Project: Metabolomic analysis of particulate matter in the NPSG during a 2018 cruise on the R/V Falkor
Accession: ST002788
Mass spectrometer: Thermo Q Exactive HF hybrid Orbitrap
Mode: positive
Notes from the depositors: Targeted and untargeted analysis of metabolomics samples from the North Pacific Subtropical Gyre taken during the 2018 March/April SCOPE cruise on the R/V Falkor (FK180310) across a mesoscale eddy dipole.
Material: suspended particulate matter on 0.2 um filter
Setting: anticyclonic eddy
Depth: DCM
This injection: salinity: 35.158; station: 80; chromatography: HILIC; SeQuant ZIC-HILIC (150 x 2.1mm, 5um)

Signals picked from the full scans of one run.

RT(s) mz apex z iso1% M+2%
830 151.148 6.6e4 - - -
830 179.143 5.7e4 - - -
830 198.149 5.1e4 - - -
830 231.123 4.5e4 - - -
830 297.170 4.4e4 - - -
830 261.134 4.3e4 - - -
830 137.133 3.9e4 - - -
830 105.954 3.6e4 - - -
831 304.978 8.2e4 - - -
831 146.081 8.2e4 - - -
831 143.107 4.0e4 - - -
832 98.995 4.4e4 - - -
832 285.030 4.2e4 - - -
832 244.191 4.0e4 - - -
833 350.965 7.5e4 - - -
833 346.223 6.7e4 - - -
833 245.139 5.1e4 - - -
833 260.186 3.9e4 - - -
833 374.217 3.5e4 - - -
834 390.249 4.2e4 - - -
836 227.212 3.5e4 - - -
837 280.176 4.2e4 - - -
838 297.050 1.1e5 - - -
838 320.171 5.9e4 - - -
838 404.264 5.0e4 - - -
838 185.154 4.5e4 - - -
838 256.264 4.4e4 - - -
838 220.118 4.4e4 - - -
838 287.149 4.1e4 - - -
838 214.144 4.1e4 - - -
838 177.055 3.8e4 - - -
838 335.189 3.7e4 - - -
839 95.049 8.1e4 - - -
839 269.175 5.2e4 - - -
839 90.056 3.8e4 - - -
839 166.144 3.7e4 - - -
840 286.001 9.2e4 - - -
840 290.196 8.6e4 - - -
840 383.400 5.7e4 - - -
840 112.084 5.0e4 - - -
840 142.939 4.7e4 - - -
840 210.113 4.5e4 - - -
840 259.118 4.3e4 - - -
840 149.133 4.0e4 - - -
840 60.056 3.9e4 - - -
840 325.202 3.8e4 - - -
841 332.207 7.6e4 - - -
841 316.212 6.8e4 - - -
841 360.202 4.6e4 - - -
841 253.180 3.8e4 - - -
841 108.081 3.8e4 - - -
842 286.967 5.2e4 - - -
842 167.143 4.2e4 - - -
842 207.138 4.2e4 - - -
842 209.154 3.7e4 - - -
843 316.176 4.7e4 - - -
843 436.254 4.6e4 - - -
843 142.086 3.7e4 - - -
843 101.071 3.7e4 - - -
844 332.170 4.0e4 - - -
844 185.026 3.6e4 - - -
844 390.212 3.5e4 - - -
844 374.218 4.7e4 - - -
844 418.244 4.0e4 - - -
844 199.181 3.9e4 - - -
844 344.916 3.9e4 - - -
844 207.073 3.8e4 - - -
844 313.165 3.5e4 - - -
845 147.117 4.7e4 - - -
845 189.160 4.4e4 - - -
845 286.165 3.6e4 - - -
846 184.030 1.4e5 - - -
846 105.954 3.8e4 - - -
847 266.160 4.0e4 - - -
847 232.191 3.9e4 - - -
848 126.041 1.8e5 - - -
848 195.025 1.4e5 - - -
848 165.064 7.8e4 - - -
849 348.238 3.9e4 - - -
850 95.050 8.2e4 - - -
850 83.038 3.9e4 - - -
851 119.069 4.6e4 - - -
851 249.185 4.1e4 - - -
851 228.131 4.1e4 - - -
851 143.107 4.1e4 - - -
852 185.154 3.7e4 - - -
854 125.020 7.2e4 - - -
854 468.904 5.0e4 - - -
854 272.149 4.9e4 - - -
854 242.139 4.7e4 - - -
854 292.139 4.1e4 - - -
854 101.028 4.0e4 - - -
854 243.207 3.5e4 - - -
855 114.956 4.1e4 - - -
855 125.045 2.1e5 - - -
856 138.028 6.9e4 - - -
856 179.054 3.8e4 - - -
856 175.112 3.6e4 - - -
858 101.071 3.9e4 - - -
858 294.155 3.6e4 - - -
859 311.185 4.8e4 - - -
863 318.228 4.5e4 - - -
864 274.201 4.5e4 - - -
864 473.964 4.1e4 - - -
864 133.097 3.8e4 - - -
864 160.097 3.5e4 - - -
865 167.068 9.1e4 - - -
865 266.160 4.5e4 - - -
865 175.112 3.5e4 - - -
865 143.154 3.5e4 - - -
868 94.547 2.8e5 - - -
868 232.191 4.1e4 - - -
870 207.102 4.5e4 - - -
870 149.133 4.3e4 - - -
870 144.052 4.0e4 - - -
870 165.114 4.0e4 - - -
870 292.212 3.8e4 - - -
870 244.191 3.7e4 - - -
870 398.994 3.6e4 - - -
871 302.160 5.9e4 - - -
871 246.134 4.8e4 - - -
871 325.201 4.5e4 - - -
871 83.086 4.4e4 - - -
871 178.123 4.1e4 - - -
871 418.244 3.8e4 - - -
872 95.050 7.8e4 - - -
872 207.073 3.8e4 - - -
872 96.045 3.8e4 - - -
873 378.249 4.9e4 - - -
873 192.102 4.0e4 - - -
873 202.108 4.0e4 - - -
873 154.123 4.0e4 - - -
873 272.186 3.8e4 - - -
873 207.138 3.5e4 - - -
873 341.994 3.5e4 - - -
875 143.070 5.0e4 - - -
875 332.170 3.8e4 - - -
878 166.144 3.7e4 - - -
879 382.244 5.2e4 - - -
879 143.154 3.7e4 - - -
879 198.040 3.5e4 - - -
880 101.071 4.5e4 - - -
881 304.212 5.2e4 - - -
882 185.154 4.0e4 - - -
882 337.205 3.9e4 - - -
882 184.105 3.6e4 - - -
883 156.102 5.5e4 - - -
883 374.217 4.3e4 - - -
883 376.197 3.9e4 - - -
883 277.199 3.7e4 - - -
883 285.030 3.6e4 - - -
884 287.149 4.0e4 - - -
884 187.144 3.8e4 - - -
884 318.228 3.8e4 - - -
884 390.212 3.5e4 - - -
885 185.026 4.0e4 - - -
885 83.050 4.4e4 - - -
885 207.073 3.9e4 - - -
887 91.543 5.4e4 - - -
888 136.076 4.4e4 - - -
888 185.154 4.0e4 - - -
888 83.086 3.5e4 - - -
891 221.024 4.4e4 - - -
891 220.118 4.2e4 - - -
892 97.040 4.0e4 - - -
893 341.104 1.1e5 - - -
893 96.045 3.6e4 - - -
894 334.222 7.0e4 - - -
894 366.212 4.1e4 - - -
894 198.040 3.8e4 - - -
894 152.082 3.8e4 - - -
894 214.144 3.6e4 - - -
894 143.154 3.6e4 - - -
895 177.091 5.5e4 - - -
895 378.249 4.6e4 - - -
895 173.117 4.3e4 - - -
896 127.112 4.8e4 - - -
896 90.526 4.1e4 - - -
896 225.149 3.9e4 - - -
896 286.165 3.6e4 - - -
896 228.131 3.6e4 - - -
897 408.259 5.2e4 - - -
897 154.123 4.6e4 - - -
897 140.997 4.5e4 - - -
897 287.149 4.1e4 - - -
897 244.975 3.5e4 - - -
897 352.197 5.6e4 - - -
897 101.028 4.9e4 - - -
897 383.400 4.4e4 - - -
897 253.180 4.2e4 - - -
897 105.954 4.1e4 - - -
898 149.023 2.3e5 - - -
898 264.181 3.9e4 - - -
898 227.092 3.5e4 - - -
899 83.015 2.7e5 - - -
899 350.181 4.5e4 - - -
899 313.165 4.3e4 - - -
899 87.056 4.2e4 - - -
899 297.170 4.2e4 - - -
899 310.310 4.1e4 - - -
900 209.154 4.7e4 - - -
900 357.099 3.9e4 - - -
900 315.180 3.6e4 - - -
901 210.113 4.3e4 - - -
901 231.123 3.7e4 - - -
901 144.052 3.6e4 - - -
902 280.263 1.1e5 - - -
902 394.244 5.1e4 - - -
902 325.202 4.9e4 - - -
902 279.159 4.3e4 - - -
902 295.191 4.1e4 - - -
902 251.164 3.8e4 - - -
903 83.038 5.0e4 - - -
903 277.199 3.5e4 - - -
904 137.984 5.7e4 - - -
904 165.114 4.0e4 - - -
905 239.985 4.0e4 - - -
906 165.064 7.3e4 - - -
907 337.205 3.9e4 - - -
907 202.108 3.6e4 - - -
908 187.144 3.6e4 - - -
908 374.217 5.0e4 - - -
908 261.134 4.4e4 - - -
908 231.123 4.3e4 - - -
909 259.118 3.6e4 - - -
910 203.998 2.8e5 - - -
910 282.970 1.7e5 - - -
910 241.943 1.4e5 - - -
910 95.050 1.0e5 - - -
910 110.060 9.3e4 - - -
910 163.075 7.0e4 - - -
910 302.196 6.7e4 - - -
910 179.143 6.1e4 - - -
910 251.128 5.9e4 - - -
910 152.047 5.8e4 - - -
910 390.249 5.8e4 - - -
910 223.005 5.7e4 - - -
910 350.965 5.4e4 - - -
910 165.128 5.1e4 - - -
910 224.128 4.9e4 - - -
910 160.097 4.9e4 - - -
910 178.123 4.6e4 - - -
910 272.150 4.1e4 - - -
910 228.131 4.0e4 - - -
910 319.195 3.9e4 - - -
910 126.103 3.8e4 - - -
910 216.123 3.8e4 - - -
910 198.040 3.8e4 - - -
910 390.212 3.8e4 - - -
910 137.133 3.8e4 - - -
910 287.149 3.7e4 - - -
910 318.228 3.7e4 - - -
910 224.037 3.5e4 - - -
911 167.143 4.4e4 - - -
911 266.160 3.8e4 - - -
912 214.144 3.5e4 - - -
913 350.217 1.1e5 - - -
913 436.254 4.6e4 - - -
913 153.128 4.4e4 - - -
913 410.239 3.7e4 - - -
914 408.223 6.2e4 - - -
914 420.259 5.6e4 - - -
914 292.139 4.1e4 - - -
914 185.154 4.1e4 - - -
914 90.526 4.1e4 - - -
915 256.264 4.5e4 - - -
915 360.238 4.1e4 - - -
915 227.212 3.6e4 - - -
916 244.191 3.7e4 - - -
918 241.155 5.1e4 - - -
919 274.201 3.8e4 - - -
919 166.144 3.7e4 - - -
920 130.159 5.7e4 - - -
920 198.149 3.5e4 - - -
920 308.207 4.5e4 - - -
920 123.965 4.0e4 - - -
921 352.233 8.0e4 - - -
921 284.988 4.6e4 - - -
924 91.543 4.2e4 - - -
924 337.205 3.8e4 - - -
925 96.045 4.5e4 - - -
926 220.118 3.9e4 - - -
927 418.244 3.9e4 - - -
927 105.954 3.8e4 - - -
928 264.181 3.8e4 - - -
928 96.089 3.7e4 - - -
929 124.038 1.8e5 - - -
929 306.191 1.4e5 - - -
929 324.202 9.8e4 - - -
929 118.123 8.5e4 - - -
929 294.191 8.2e4 - - -
929 360.202 5.1e4 - - -
929 172.097 4.8e4 - - -
929 185.026 4.6e4 - - -
929 209.154 4.5e4 - - -
929 304.212 4.5e4 - - -
929 348.238 4.4e4 - - -
929 113.096 4.4e4 - - -
929 315.180 4.2e4 - - -
929 182.165 3.8e4 - - -
929 154.123 3.8e4 - - -
929 191.107 3.6e4 - - -
929 253.180 3.6e4 - - -
929 126.103 3.5e4 - - -
929 220.154 3.5e4 - - -
930 364.233 1.1e5 - - -
930 95.050 8.4e4 - - -
930 178.123 4.5e4 - - -
930 224.128 3.6e4 - - -
931 63.064 8.8e4 - - -
931 95.546 4.6e4 - - -
931 316.176 4.4e4 - - -
931 313.165 3.8e4 - - -
931 196.133 3.6e4 - - -
932 228.131 3.7e4 - - -
932 318.112 3.7e4 - - -
933 170.068 7.2e4 - - -
935 256.264 4.2e4 - - -
935 171.960 3.8e4 - - -
935 149.133 3.7e4 - - -
938 338.217 4.0e4 - - -
938 183.033 3.5e4 - - -
939 360.238 4.2e4 - - -
939 327.180 3.7e4 - - -
939 366.212 3.7e4 - - -
939 196.097 3.7e4 - - -
939 187.144 3.5e4 - - -
940 311.185 3.8e4 - - -
941 95.049 7.0e4 - - -
941 166.144 4.3e4 - - -
941 143.107 3.6e4 - - -
942 179.143 5.4e4 - - -
942 99.532 3.8e4 - - -
943 198.149 4.1e4 - - -
943 384.934 3.6e4 - - -
946 297.170 3.8e4 - - -
947 260.988 4.2e4 - - -
947 91.543 3.8e4 - - -
949 352.980 4.0e4 - - -
949 287.149 3.6e4 - - -
949 436.254 3.5e4 - - -
951 122.072 2.7e5 - - -
951 151.098 2.7e5 - - -
951 110.072 2.4e5 - - -
951 140.082 2.4e5 - - -
951 136.087 2.1e5 - - -
951 98.072 1.9e5 - - -
951 126.066 1.9e5 - - -
951 165.114 1.9e5 - - -
951 125.071 1.5e5 - - -
951 166.098 1.4e5 - - -
951 99.056 1.4e5 - - -
951 152.082 1.3e5 - - -
951 113.071 1.2e5 - - -
951 127.087 1.1e5 - - -
951 111.056 1.1e5 - - -
951 95.061 1.1e5 - - -
951 109.076 9.0e4 - - -
951 126.103 8.6e4 - - -
951 246.134 8.4e4 - - -
951 216.124 8.2e4 - - -
951 153.102 7.8e4 - - -
951 218.139 7.6e4 - - -
951 139.087 7.5e4 - - -
951 123.092 7.1e4 - - -
951 89.072 7.0e4 - - -
951 236.150 6.9e4 - - -
951 112.051 6.8e4 - - -
951 220.119 6.8e4 - - -
951 202.108 6.7e4 - - -
951 232.119 6.4e4 - - -
951 280.176 5.1e4 - - -
951 99.092 4.8e4 - - -
952 115.087 9.3e4 - - -
952 242.139 4.8e4 - - -
953 95.050 7.6e4 - - -
954 94.547 2.9e5 - - -
955 142.123 4.7e4 - - -
955 348.238 3.9e4 - - -
957 357.099 4.3e4 - - -
957 153.128 4.3e4 - - -
957 260.186 3.5e4 - - -
959 297.170 3.5e4 - - -
960 242.020 3.6e4 - - -
960 178.123 3.5e4 - - -
961 436.254 3.9e4 - - -
961 337.205 3.5e4 - - -
962 95.546 4.9e4 - - -
962 147.117 4.3e4 - - -
963 91.030 4.0e4 - - -
964 383.400 3.6e4 - - -
965 147.113 4.0e4 - - -
971 95.050 7.6e4 - - -
972 207.138 4.1e4 - - -
972 246.134 3.9e4 - - -
972 350.181 3.7e4 - - -
974 95.049 7.1e4 - - -
974 352.980 4.1e4 - - -
974 318.112 3.9e4 - - -
975 182.078 5.9e4 - - -
